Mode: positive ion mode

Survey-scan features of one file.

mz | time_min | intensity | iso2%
656.570 | 16.26 | 3.7e1 | -
229.135 | 16.26 | 3.6e1 | -
586.490 | 16.26 | 3.3e1 | -
542.523 | 16.26 | 2.9e1 | -
140.998 | 16.26 | 1.9e1 | -
574.486 | 16.27 | 4.5e1 | -
1013.604 | 16.27 | 3.9e1 | -
515.829 | 16.27 | 3.7e1 | -
512.487 | 16.27 | 3.4e1 | -
576.509 | 16.28 | 6.7e1 | -
609.566 | 16.28 | 4.3e1 | -
215.119 | 16.28 | 3.2e1 | -
519.313 | 16.28 | 2.4e1 | -
223.981 | 16.28 | 1.5e1 | -
969.590 | 16.29 | 6.4e1 | -
605.539 | 16.29 | 4.7e1 | -
512.475 | 16.29 | 4.5e1 | -
633.570 | 16.29 | 3.8e1 | -
520.445 | 16.29 | 3.4e1 | -
338.323 | 16.29 | 3.2e1 | -
129.992 | 16.29 | 2.2e1 | -
673.598 | 16.29 | 2.2e1 | -
554.390 | 16.29 | 1.7e1 | -
301.135 | 16.29 | 1.4e1 | -
622.582 | 16.30 | 6.7e1 | -
496.803 | 16.30 | 5.5e1 | -
575.499 | 16.30 | 4.6e1 | -
493.807 | 16.30 | 3.3e1 | -
649.587 | 16.30 | 3.2e1 | -
574.370 | 16.30 | 2.9e1 | -
170.095 | 16.30 | 1.6e1 | -
443.302 | 16.30 | 1.5e1 | -
524.482 | 16.30 | 4.9e1 | -
686.610 | 16.30 | 4.1e1 | -
589.507 | 16.30 | 3.8e1 | -
496.450 | 16.30 | 3.7e1 | -
141.975 | 16.30 | 2.8e1 | -
290.200 | 16.30 | 2.0e1 | -
622.387 | 16.30 | 1.5e1 | -
581.539 | 16.31 | 4.6e1 | -
560.471 | 16.31 | 4.1e1 | -
635.588 | 16.31 | 3.9e1 | -
413.245 | 16.31 | 3.5e1 | -
583.558 | 16.31 | 3.5e1 | -
702.639 | 16.31 | 3.2e1 | -
558.456 | 16.31 | 2.4e1 | -
603.522 | 16.32 | 3.5e1 | -
665.623 | 16.32 | 2.7e1 | -
610.577 | 16.33 | 7.7e1 | -
550.494 | 16.33 | 6.4e1 | -
650.614 | 16.33 | 6.1e1 | -
630.553 | 16.33 | 4.9e1 | -
474.786 | 16.33 | 3.4e1 | -
547.459 | 16.33 | 2.5e1 | -
600.500 | 16.33 | 2.5e1 | -
144.984 | 16.34 | 7.1e1 | -
534.467 | 16.34 | 4.3e1 | -
140.995 | 16.34 | 2.6e1 | -
626.503 | 16.34 | 2.3e1 | -
714.634 | 16.34 | 2.1e1 | -
696.586 | 16.34 | 2.0e1 | -
480.420 | 16.34 | 2.0e1 | -
687.594 | 16.34 | 1.8e1 | -
927.178 | 16.34 | 1.6e1 | -
815.440 | 16.34 | 1.4e1 | -
614.507 | 16.35 | 4.1e1 | -
498.464 | 16.35 | 3.5e1 | -
226.950 | 16.35 | 3.5e1 | -
111.521 | 16.35 | 1.7e1 | -
631.548 | 16.35 | 4.4e1 | -
642.552 | 16.35 | 3.8e1 | -
510.471 | 16.35 | 3.5e1 | -
692.655 | 16.35 | 3.4e1 | -
628.539 | 16.35 | 3.4e1 | -
582.555 | 16.36 | 6.3e1 | -
648.593 | 16.36 | 6.3e1 | -
662.609 | 16.36 | 5.9e1 | -
452.272 | 16.36 | 5.8e1 | -
658.566 | 16.36 | 4.3e1 | -
512.489 | 16.36 | 3.5e1 | -
686.602 | 16.36 | 3.4e1 | -
656.554 | 16.36 | 3.4e1 | -
732.665 | 16.36 | 2.9e1 | -
103.964 | 16.36 | 2.0e1 | -
509.457 | 16.36 | 2.0e1 | -
102.134 | 16.36 | 2.0e1 | -
514.501 | 16.36 | 1.9e1 | -
632.563 | 16.37 | 6.3e1 | -
876.592 | 16.37 | 3.9e1 | -
508.451 | 16.37 | 3.2e1 | -
523.462 | 16.37 | 3.1e1 | -
515.333 | 16.37 | 2.5e1 | -
102.089 | 16.37 | 2.2e1 | -
524.488 | 16.38 | 4.8e1 | -
587.491 | 16.38 | 3.2e1 | -
647.586 | 16.38 | 3.1e1 | -
626.158 | 16.38 | 2.4e1 | -
585.481 | 16.38 | 2.1e1 | -
103.961 | 16.38 | 2.0e1 | -
636.599 | 16.39 | 7.1e1 | -
552.511 | 16.39 | 6.7e1 | -
567.527 | 16.39 | 5.4e1 | -
563.496 | 16.39 | 3.4e1 | -
833.563 | 16.39 | 3.1e1 | -
661.599 | 16.39 | 2.8e1 | -
651.611 | 16.39 | 2.6e1 | -
533.446 | 16.39 | 2.4e1 | -
643.542 | 16.39 | 2.2e1 | -
497.459 | 16.39 | 1.4e1 | -
540.515 | 16.40 | 5.1e1 | -
638.604 | 16.40 | 4.8e1 | -
635.576 | 16.40 | 4.4e1 | -
273.157 | 16.40 | 3.6e1 | -
556.537 | 16.40 | 3.0e1 | -
528.517 | 16.40 | 2.7e1 | -
140.998 | 16.40 | 2.1e1 | -
531.354 | 16.40 | 2.0e1 | -
182.955 | 16.40 | 1.8e1 | -
715.141 | 16.40 | 1.6e1 | -
538.490 | 16.41 | 6.1e1 | -
579.520 | 16.41 | 5.7e1 | -
413.246 | 16.41 | 3.6e1 | -
430.263 | 16.41 | 2.1e1 | -
536.479 | 16.41 | 5.1e1 | -
609.569 | 16.41 | 4.3e1 | -
593.529 | 16.41 | 4.3e1 | -
526.498 | 16.41 | 4.2e1 | -
600.507 | 16.41 | 3.0e1 | -
508.441 | 16.41 | 3.0e1 | -
338.325 | 16.41 | 2.9e1 | -
614.140 | 16.41 | 1.8e1 | -
551.499 | 16.42 | 3.8e1 | -
629.521 | 16.42 | 3.7e1 | -
631.544 | 16.42 | 3.3e1 | -
575.491 | 16.42 | 3.0e1 | -
525.472 | 16.42 | 2.9e1 | -
555.528 | 16.42 | 2.5e1 | -
186.149 | 16.42 | 2.2e1 | -
742.649 | 16.42 | 1.8e1 | -
790.587 | 16.42 | 1.4e1 | -
788.540 | 16.43 | 7.9e1 | -
664.618 | 16.43 | 5.2e1 | -
588.499 | 16.43 | 4.7e1 | -
638.174 | 16.43 | 2.4e1 | -
139.993 | 16.43 | 2.3e1 | -
626.149 | 16.43 | 1.8e1 | -
582.548 | 16.44 | 5.8e1 | -
602.523 | 16.44 | 4.9e1 | -
624.161 | 16.44 | 4.6e1 | -
615.101 | 16.44 | 3.8e1 | -
494.437 | 16.44 | 1.9e1 | -
102.096 | 16.44 | 1.6e1 | -
574.488 | 16.45 | 5.1e1 | -
579.528 | 16.45 | 4.5e1 | -
666.622 | 16.45 | 4.3e1 | -
521.434 | 16.45 | 1.8e1 | -
748.664 | 16.45 | 1.5e1 | -
614.530 | 16.46 | 4.2e1 | -
712.616 | 16.46 | 2.1e1 | -
359.221 | 16.46 | 1.4e1 | -
607.549 | 16.46 | 4.9e1 | -
591.508 | 16.46 | 3.8e1 | -
553.512 | 16.46 | 3.0e1 | -
556.528 | 16.46 | 2.7e1 | -
626.159 | 16.46 | 2.6e1 | -
627.490 | 16.46 | 2.1e1 | -
581.548 | 16.47 | 4.8e1 | -
597.573 | 16.47 | 2.8e1 | -
746.558 | 16.47 | 2.2e1 | -
136.029 | 16.47 | 1.6e1 | -
557.516 | 16.47 | 1.5e1 | -
624.583 | 16.48 | 6.0e1 | -
616.534 | 16.48 | 5.7e1 | -
605.527 | 16.48 | 5.2e1 | -
630.551 | 16.48 | 4.7e1 | -
618.546 | 16.49 | 7.5e1 | -
676.610 | 16.49 | 5.0e1 | -
642.549 | 16.49 | 3.7e1 | -
583.566 | 16.49 | 2.4e1 | -
821.464 | 16.49 | 2.0e1 | -
708.666 | 16.49 | 1.9e1 | -
634.582 | 16.50 | 6.5e1 | -
628.534 | 16.50 | 4.2e1 | -
615.510 | 16.50 | 3.2e1 | -
686.605 | 16.50 | 2.9e1 | -
716.635 | 16.50 | 2.2e1 | -
514.490 | 16.50 | 1.8e1 | -
568.543 | 16.51 | 6.1e1 | -
610.571 | 16.51 | 5.5e1 | -
672.593 | 16.51 | 4.3e1 | -
601.475 | 16.51 | 3.6e1 | -
546.470 | 16.51 | 3.3e1 | -
496.452 | 16.51 | 2.9e1 | -
184.984 | 16.51 | 2.7e1 | -
620.570 | 16.52 | 7.4e1 | -
604.531 | 16.52 | 6.0e1 | -
540.509 | 16.52 | 4.7e1 | -
674.600 | 16.52 | 4.5e1 | -
658.579 | 16.52 | 3.8e1 | -
534.469 | 16.52 | 3.6e1 | -
740.644 | 16.52 | 2.2e1 | -
521.440 | 16.52 | 1.8e1 | -
158.967 | 16.52 | 3.0e1 | -
703.616 | 16.52 | 2.1e1 | -
734.686 | 16.52 | 1.5e1 | -
566.524 | 16.53 | 7.3e1 | -
646.579 | 16.53 | 6.4e1 | -
146.983 | 16.53 | 3.4e1 | -
102.134 | 16.53 | 2.0e1 | -
516.415 | 16.53 | 1.6e1 | -
582.548 | 16.54 | 6.7e1 | -
588.507 | 16.54 | 4.3e1 | -
619.544 | 16.54 | 4.1e1 | -
185.109 | 16.54 | 1.4e1 | -
650.602 | 16.55 | 6.5e1 | -
568.533 | 16.55 | 6.4e1 | -
538.496 | 16.55 | 5.9e1 | -
644.560 | 16.55 | 4.3e1 | -
510.458 | 16.55 | 3.4e1 | -
555.520 | 16.55 | 2.4e1 | -
625.609 | 16.55 | 2.1e1 | -
419.285 | 16.55 | 1.7e1 | -
648.594 | 16.56 | 5.7e1 | -
602.514 | 16.56 | 5.4e1 | -
692.650 | 16.56 | 3.5e1 | -
561.464 | 16.56 | 2.8e1 | -
636.594 | 16.57 | 7.4e1 | -
596.558 | 16.57 | 6.1e1 | -
633.565 | 16.57 | 4.8e1 | -
621.567 | 16.57 | 3.5e1 | -
612.130 | 16.57 | 3.2e1 | -
649.590 | 16.57 | 2.9e1 | -
690.635 | 16.57 | 5.0e1 | -
102.131 | 16.57 | 2.8e1 | -
158.962 | 16.57 | 2.7e1 | -
520.450 | 16.57 | 2.6e1 | -
506.434 | 16.57 | 2.3e1 | -
563.486 | 16.57 | 2.3e1 | -
571.454 | 16.57 | 2.0e1 | -
536.475 | 16.58 | 4.9e1 | -
522.468 | 16.58 | 4.5e1 | -
534.462 | 16.58 | 3.6e1 | -
601.501 | 16.58 | 3.3e1 | -
631.544 | 16.58 | 2.7e1 | -
700.618 | 16.58 | 2.6e1 | -
498.469 | 16.58 | 2.0e1 | -
652.603 | 16.59 | 4.6e1 | -
226.948 | 16.59 | 3.8e1 | -
546.467 | 16.59 | 3.7e1 | -
575.487 | 16.59 | 3.5e1 | -
560.466 | 16.59 | 3.4e1 | -
603.517 | 16.59 | 3.3e1 | -
537.487 | 16.59 | 3.0e1 | -
730.632 | 16.59 | 2.2e1 | -
552.508 | 16.60 | 7.3e1 | -
562.494 | 16.60 | 5.1e1 | -
605.524 | 16.60 | 3.7e1 | -
229.133 | 16.60 | 3.5e1 | -
637.580 | 16.60 | 3.3e1 | -
673.579 | 16.60 | 2.2e1 | -
528.508 | 16.60 | 1.8e1 | -
401.915 | 16.60 | 1.5e1 | -
554.520 | 16.61 | 4.4e1 | -
273.160 | 16.61 | 4.3e1 | -
716.661 | 16.61 | 3.0e1 | -
518.433 | 16.61 | 2.0e1 | -
756.666 | 16.61 | 1.6e1 | -
927.167 | 16.61 | 1.5e1 | -
736.708 | 16.61 | 1.5e1 | -
588.501 | 16.62 | 4.7e1 | -
565.507 | 16.62 | 4.3e1 | -
574.485 | 16.62 | 4.1e1 | -
542.522 | 16.62 | 2.7e1 | -
587.471 | 16.62 | 2.6e1 | -
541.512 | 16.62 | 1.8e1 | -
549.472 | 16.63 | 3.0e1 | -
572.468 | 16.63 | 2.8e1 | -
643.541 | 16.63 | 2.1e1 | -
397.306 | 16.63 | 5.3e1 | -
102.132 | 16.63 | 3.2e1 | -
570.549 | 16.63 | 2.5e1 | -
607.548 | 16.64 | 4.1e1 | -
701.613 | 16.64 | 1.6e1 | -
265.950 | 16.65 | 4.8e1 | -
261.135 | 16.65 | 2.7e1 | -
720.664 | 16.65 | 2.1e1 | -
705.542 | 16.65 | 1.9e1 | -
725.591 | 16.65 | 1.8e1 | -
511.470 | 16.65 | 1.7e1 | -
167.034 | 16.66 | 5.2e1 | -
520.459 | 16.66 | 2.3e1 | -
469.904 | 16.66 | 1.6e1 | -
579.522 | 16.67 | 4.2e1 | -
674.612 | 16.67 | 4.1e1 | -
621.576 | 16.67 | 3.5e1 | -
679.617 | 16.67 | 2.9e1 | -
535.460 | 16.67 | 2.4e1 | -
601.512 | 16.67 | 2.3e1 | -
471.294 | 16.67 | 2.1e1 | -
144.987 | 16.68 | 4.7e1 | -
635.578 | 16.68 | 3.8e1 | -
704.640 | 16.68 | 3.1e1 | -
170.097 | 16.68 | 1.5e1 | -
660.594 | 16.68 | 4.6e1 | -
610.587 | 16.68 | 4.5e1 | -
690.622 | 16.68 | 3.6e1 | -
647.580 | 16.68 | 3.5e1 | -
510.470 | 16.68 | 3.4e1 | -
587.482 | 16.68 | 3.2e1 | -
577.510 | 16.69 | 3.8e1 | -
326.865 | 16.69 | 1.5e1 | -
186.143 | 16.69 | 1.5e1 | -
566.531 | 16.70 | 6.7e1 | -
550.497 | 16.70 | 6.2e1 | -
588.513 | 16.70 | 4.5e1 | -
644.561 | 16.70 | 4.2e1 | -
642.559 | 16.70 | 2.9e1 | -
556.532 | 16.70 | 2.4e1 | -
596.568 | 16.71 | 7.9e1 | -
582.544 | 16.71 | 6.7e1 | -
576.504 | 16.71 | 5.9e1 | -
616.533 | 16.71 | 4.6e1 | -
534.464 | 16.71 | 4.1e1 | -
688.608 | 16.71 | 3.9e1 | -
415.246 | 16.71 | 3.4e1 | -
645.562 | 16.71 | 3.4e1 | -
682.582 | 16.71 | 2.6e1 | -
573.476 | 16.71 | 2.5e1 | -
471.306 | 16.71 | 2.2e1 | -
518.438 | 16.71 | 2.1e1 | -
657.565 | 16.71 | 1.8e1 | -
724.599 | 16.71 | 1.6e1 | -
592.545 | 16.72 | 8.0e1 | -
706.643 | 16.72 | 4.3e1 | -
619.554 | 16.72 | 4.1e1 | -
537.482 | 16.72 | 2.7e1 | -
430.883 | 16.72 | 2.7e1 | -
715.637 | 16.72 | 1.4e1 | -
624.593 | 16.73 | 6.1e1 | -
548.478 | 16.73 | 5.6e1 | -
226.946 | 16.73 | 5.0e1 | -
678.630 | 16.73 | 4.4e1 | -
581.541 | 16.73 | 4.2e1 | -
551.485 | 16.73 | 3.8e1 | -
670.583 | 16.73 | 3.2e1 | -
615.510 | 16.73 | 3.1e1 | -
539.492 | 16.73 | 2.7e1 | -
552.518 | 16.74 | 5.3e1 | -
638.614 | 16.74 | 4.8e1 | -
129.990 | 16.74 | 3.1e1 | -
589.510 | 16.74 | 3.1e1 | -
563.492 | 16.74 | 2.7e1 | -
643.546 | 16.74 | 2.3e1 | -
629.517 | 16.74 | 2.1e1 | -
550.485 | 16.74 | 6.0e1 | -
679.649 | 16.74 | 3.3e1 | -
492.420 | 16.74 | 2.1e1 | -
540.377 | 16.74 | 1.5e1 | -
630.551 | 16.75 | 4.7e1 | -
588.494 | 16.75 | 4.3e1 | -
651.606 | 16.75 | 3.4e1 | -
728.631 | 16.75 | 1.4e1 | -
265.955 | 16.76 | 6.2e1 | -
648.594 | 16.76 | 5.8e1 | -
595.547 | 16.76 | 4.5e1 | -
215.118 | 16.76 | 3.2e1 | -
635.567 | 16.76 | 2.9e1 | -
694.583 | 16.76 | 2.3e1 | -
498.475 | 16.76 | 2.0e1 | -
703.651 | 16.76 | 2.0e1 | -
660.578 | 16.77 | 4.9e1 | -
536.482 | 16.77 | 4.5e1 | -
607.554 | 16.77 | 4.4e1 | -
621.563 | 16.77 | 4.3e1 | -
441.280 | 16.77 | 4.0e1 | -
614.525 | 16.77 | 3.3e1 | -
549.472 | 16.77 | 3.1e1 | -
542.531 | 16.77 | 2.8e1 | -
718.673 | 16.77 | 2.6e1 | -
726.620 | 16.77 | 2.4e1 | -
482.432 | 16.77 | 2.3e1 | -
186.149 | 16.77 | 2.1e1 | -
742.679 | 16.77 | 1.6e1 | -
618.551 | 16.78 | 6.8e1 | -
576.513 | 16.78 | 6.7e1 | -
540.504 | 16.78 | 5.1e1 | -
670.565 | 16.78 | 3.8e1 | -
678.633 | 16.78 | 3.8e1 | -
631.544 | 16.78 | 3.5e1 | -
564.158 | 16.79 | 4.5e1 | -
557.057 | 16.79 | 4.2e1 | -
552.146 | 16.79 | 3.9e1 | -
663.599 | 16.79 | 3.3e1 | -
645.554 | 16.79 | 3.0e1 | -
559.057 | 16.79 | 2.5e1 | -
478.416 | 16.79 | 1.5e1 | -
519.104 | 16.79 | 6.8e1 | -
551.142 | 16.79 | 6.2e1 | -
623.592 | 16.79 | 3.9e1 | -
666.632 | 16.79 | 3.7e1 | -
